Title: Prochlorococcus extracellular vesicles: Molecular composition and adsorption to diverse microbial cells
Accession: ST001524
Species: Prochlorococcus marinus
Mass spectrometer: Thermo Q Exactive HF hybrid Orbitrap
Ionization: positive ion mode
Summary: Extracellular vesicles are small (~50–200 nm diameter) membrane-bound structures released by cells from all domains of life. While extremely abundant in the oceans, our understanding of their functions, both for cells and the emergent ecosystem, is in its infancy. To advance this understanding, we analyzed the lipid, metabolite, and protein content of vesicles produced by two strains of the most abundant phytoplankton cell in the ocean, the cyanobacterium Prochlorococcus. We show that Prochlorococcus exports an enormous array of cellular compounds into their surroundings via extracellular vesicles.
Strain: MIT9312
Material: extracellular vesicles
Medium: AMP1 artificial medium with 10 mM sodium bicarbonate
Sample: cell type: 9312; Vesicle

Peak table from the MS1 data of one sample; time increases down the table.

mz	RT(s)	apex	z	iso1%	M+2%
872.706	1276	5.8e4	-	-	-
554.817	1276	5.2e4	-	-	-
753.755	1276	4.5e4	-	-	-
437.909	1276	4.4e4	-	-	-
798.708	1276	4.1e4	-	-	-
377.960	1276	3.8e4	-	-	-
542.875	1276	3.8e4	-	-	-
180.061	1277	7.4e4	-	-	-
648.786	1277	6.0e4	-	-	-
635.786	1278	4.7e4	-	-	-
245.186	1278	3.8e4	-	-	-
436.866	1279	5.2e5	-	-	-
415.885	1279	2.0e5	-	-	-
399.890	1279	7.5e4	-	-	-
477.880	1280	5.2e5	1	31	-
358.935	1280	2.6e5	-	-	-
430.862	1280	1.9e5	-	-	-
774.732	1280	1.0e5	-	-	-
512.861	1280	8.5e4	-	-	-
632.820	1280	5.1e4	-	-	-
324.963	1280	4.8e4	-	-	-
246.038	1280	4.4e4	-	-	-
436.907	1281	2.3e5	-	-	-
654.785	1281	1.2e5	-	-	-
316.907	1281	1.1e5	-	-	-
501.861	1281	9.7e4	-	-	-
222.018	1281	8.1e4	-	-	-
850.735	1281	5.4e4	-	-	-
142.119	1282	4.2e4	-	-	-
768.734	1284	6.5e4	-	-	-
172.133	1284	4.0e4	-	-	-
556.811	1284	2.6e5	-	-	-
550.806	1284	1.3e5	-	-	-
528.839	1284	7.2e4	-	-	-
277.968	1284	4.3e4	-	-	-
655.783	1284	3.8e4	-	-	-
894.681	1286	4.2e4	-	-	-
122.097	1286	4.0e4	-	-	-
373.911	1287	3.5e5	-	-	-
128.118	1287	1.7e5	-	-	-
479.878	1287	1.6e5	-	-	-
104.090	1287	6.3e4	-	-	-
172.153	1287	4.2e4	-	-	-
136.076	1287	3.8e4	-	-	-
165.071	1288	4.3e5	-	-	-
493.858	1288	1.8e5	-	-	-
678.763	1288	4.0e4	-	-	-
316.961	1289	4.6e5	-	-	-
194.085	1289	9.1e4	-	-	-
140.015	1289	4.7e4	-	-	-
155.982	1289	3.9e4	-	-	-
239.139	1290	2.3e5	-	-	-
536.829	1290	1.5e5	-	-	-
102.055	1290	5.1e4	-	-	-
356.279	1290	4.9e4	-	-	-
196.108	1290	4.0e4	-	-	-
677.764	1290	3.8e4	-	-	-
236.077	1291	2.5e5	-	-	-
213.099	1291	2.1e5	-	-	-
558.810	1291	9.2e4	-	-	-
109.029	1291	5.5e4	-	-	-
400.244	1291	4.5e4	-	-	-
259.957	1292	1.7e5	-	-	-
127.039	1292	5.8e4	-	-	-
234.077	1292	4.9e4	-	-	-
377.960	1292	4.0e4	-	-	-
416.881	1293	2.0e5	-	-	-
535.831	1293	1.2e5	-	-	-
754.752	1293	5.8e4	-	-	-
177.958	1293	5.0e4	-	-	-
655.781	1293	4.0e4	-	-	-
150.077	1294	8.1e4	-	-	-
261.014	1294	7.0e4	-	-	-
127.070	1294	4.0e4	-	-	-
135.077	1294	4.0e4	-	-	-
241.155	1296	5.2e4	-	-	-
112.051	1297	2.8e5	-	-	-
138.103	1297	1.5e5	-	-	-
84.045	1297	5.8e4	-	-	-
145.097	1298	5.3e5	-	-	-
125.071	1298	5.0e5	-	-	-
141.066	1298	4.2e5	-	-	-
153.113	1298	4.0e5	-	-	-
114.066	1298	3.7e5	-	-	-
109.076	1298	3.5e5	-	-	-
115.087	1298	3.5e5	-	-	-
168.113	1298	2.8e5	-	-	-
127.050	1298	2.6e5	-	-	-
153.077	1298	2.6e5	-	-	-
136.062	1298	2.6e5	-	-	-
130.098	1298	2.4e5	-	-	-
127.062	1298	2.3e5	-	-	-
150.103	1298	2.2e5	-	-	-
156.113	1298	2.0e5	-	-	-
184.108	1298	2.0e5	-	-	-
193.109	1298	1.6e5	-	-	-
169.109	1298	1.5e5	-	-	-
146.092	1298	1.4e5	-	-	-
239.149	1298	1.4e5	-	-	-
144.113	1298	1.3e5	-	-	-
197.103	1298	1.3e5	-	-	-
113.108	1298	1.3e5	-	-	-
190.108	1298	1.2e5	-	-	-
168.077	1298	1.2e5	-	-	-
169.097	1298	1.1e5	-	-	-
150.066	1298	1.1e5	-	-	-
191.093	1298	1.0e5	-	-	-
110.060	1298	1.0e5	-	-	-
165.114	1298	1.0e5	-	-	-
154.061	1298	9.9e4	-	-	-
195.088	1298	9.2e4	-	-	-
183.088	1298	8.9e4	-	-	-
194.104	1298	8.5e4	-	-	-
164.093	1298	8.3e4	-	-	-
159.113	1298	8.3e4	-	-	-
207.124	1298	8.2e4	-	-	-
112.076	1298	8.1e4	-	-	-
177.077	1298	7.1e4	-	-	-
155.118	1298	6.5e4	-	-	-
153.066	1298	6.3e4	-	-	-
232.119	1298	6.1e4	-	-	-
252.144	1298	5.9e4	-	-	-
171.088	1298	5.8e4	-	-	-
154.072	1298	5.8e4	-	-	-
167.082	1298	5.1e4	-	-	-
149.071	1298	5.1e4	-	-	-
101.108	1298	5.0e4	-	-	-
174.087	1298	5.0e4	-	-	-
142.123	1298	4.9e4	-	-	-
159.067	1298	4.8e4	-	-	-
133.061	1298	4.5e4	-	-	-
126.055	1298	4.5e4	-	-	-
136.076	1298	4.2e4	-	-	-
138.055	1298	4.0e4	-	-	-
123.055	1299	1.0e5	-	-	-
107.061	1299	4.4e4	-	-	-
146.118	1299	4.4e4	-	-	-
152.039	1299	4.0e4	-	-	-
114.055	1300	6.9e4	-	-	-
189.113	1300	5.3e4	-	-	-
85.051	1301	1.1e5	-	-	-
161.082	1301	9.7e4	-	-	-
116.071	1301	8.5e4	-	-	-
138.066	1302	3.5e5	-	-	-
129.077	1302	2.5e5	-	-	-
100.040	1302	8.4e4	-	-	-
139.050	1302	5.2e4	-	-	-
656.781	1302	4.5e4	-	-	-
174.077	1302	4.1e4	-	-	-
122.097	1302	3.9e4	-	-	-
437.868	1303	8.0e4	-	-	-
126.078	1303	7.8e4	-	-	-
87.067	1303	7.6e4	-	-	-
89.035	1303	6.6e4	-	-	-
121.076	1303	4.6e4	-	-	-
212.164	1303	4.5e4	-	-	-
100.059	1303	4.4e4	-	-	-
163.123	1303	3.9e4	-	-	-
115.051	1304	1.4e5	-	-	-
752.753	1304	1.0e5	1	40	-
244.264	1304	4.2e4	-	-	-
437.909	1304	3.9e4	-	-	-
133.076	1305	4.9e4	-	-	-
181.052	1307	4.3e4	-	-	-
459.849	1307	4.0e4	-	-	-
554.818	1307	3.9e4	-	-	-
149.082	1308	3.2e5	-	-	-
210.072	1308	3.8e4	-	-	-
87.092	1310	3.4e5	-	-	-
128.118	1310	2.4e5	-	-	-
86.061	1310	2.1e5	-	-	-
91.051	1310	9.6e4	-	-	-
137.082	1311	4.5e5	-	-	-
275.935	1311	1.1e5	-	-	-
212.074	1311	4.4e4	-	-	-
120.056	1312	9.7e4	-	-	-
557.813	1312	7.8e4	-	-	-
537.166	1312	5.3e4	-	-	-
313.143	1312	4.9e4	-	-	-
271.282	1312	4.7e4	-	-	-
190.050	1312	4.6e4	-	-	-
279.159	1312	4.4e4	-	-	-
320.965	1312	4.3e4	-	-	-
146.081	1312	4.3e4	-	-	-
202.180	1312	4.0e4	-	-	-
142.061	1313	4.1e5	-	-	-
149.023	1313	9.2e4	-	-	-
124.076	1313	4.4e4	-	-	-
299.949	1313	4.1e4	-	-	-
123.067	1314	4.1e5	-	-	-
282.973	1314	9.0e4	-	-	-
318.994	1314	6.1e4	-	-	-
144.077	1315	2.5e5	-	-	-
86.084	1315	7.3e4	-	-	-
866.713	1315	4.7e4	-	-	-
521.844	1315	4.0e4	-	-	-
89.071	1316	2.0e5	-	-	-
154.990	1316	1.3e5	-	-	-
236.995	1316	6.6e4	-	-	-
234.957	1316	4.7e4	-	-	-
